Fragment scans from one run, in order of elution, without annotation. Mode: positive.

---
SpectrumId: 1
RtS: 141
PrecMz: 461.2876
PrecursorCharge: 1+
moz: [110.071, 138.066, 178.134, 223.155, 251.150, 461.285]
ab: [100, 10, 21, 61, 69, 10]

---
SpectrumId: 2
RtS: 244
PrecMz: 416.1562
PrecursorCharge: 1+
moz: [88.022, 88.039, 134.027, 416.157]
ab: [12, 13, 100, 4]

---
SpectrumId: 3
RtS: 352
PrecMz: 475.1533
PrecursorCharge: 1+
moz: [75.079, 120.070, 152.843, 198.770, 263.014, 275.059, 303.043, 331.040, 362.906, 415.101, 429.150, 457.145, 475.155]
ab: [2, 2, 2, 2, 7, 2, 2, 19, 2, 3, 4, 19, 100]

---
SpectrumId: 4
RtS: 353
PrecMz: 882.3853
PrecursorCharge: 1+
moz: [117.841, 145.101, 258.962, 272.979, 275.964, 276.975, 290.988, 293.975, 300.002, 313.009, 314.016, 451.150, 469.160, 607.692, 688.179, 868.179, 882.386]
ab: [2, 2, 3, 3, 9, 7, 4, 13, 3, 10, 7, 18, 19, 2, 11, 2, 100]

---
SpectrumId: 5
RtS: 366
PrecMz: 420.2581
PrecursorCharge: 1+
moz: [85.101, 149.023, 150.027, 170.911, 184.998, 196.938, 205.023, 206.027, 223.035, 224.037, 383.765, 392.268, 420.258]
ab: [4, 7, 4, 3, 3, 3, 6, 7, 19, 16, 3, 5, 100]

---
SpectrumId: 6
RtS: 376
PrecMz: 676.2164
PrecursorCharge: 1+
moz: [134.130, 272.004, 378.045, 412.005, 438.021, 479.528, 522.108, 542.133, 622.225, 640.237, 676.215]
ab: [2, 2, 3, 24, 12, 3, 4, 4, 3, 14, 100]

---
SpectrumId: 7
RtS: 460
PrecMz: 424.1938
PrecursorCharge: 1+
moz: [120.044, 137.005, 190.032, 201.090, 207.138, 272.177, 288.194, 305.156, 390.204, 424.195]
ab: [9, 9, 39, 21, 2, 16, 3, 2, 2, 100]

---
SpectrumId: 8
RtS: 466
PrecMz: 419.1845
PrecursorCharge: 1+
moz: [136.846, 149.014, 248.899, 249.903, 252.002, 265.009, 266.911, 289.009, 321.001, 332.670, 332.985, 333.989, 419.185]
ab: [1, 1, 3, 1, 4, 8, 2, 25, 2, 1, 1, 14, 100]

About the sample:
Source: Pseudomonas
Instrument: Q Exactive
Dataset: Fractions Pseudomonas
Accession: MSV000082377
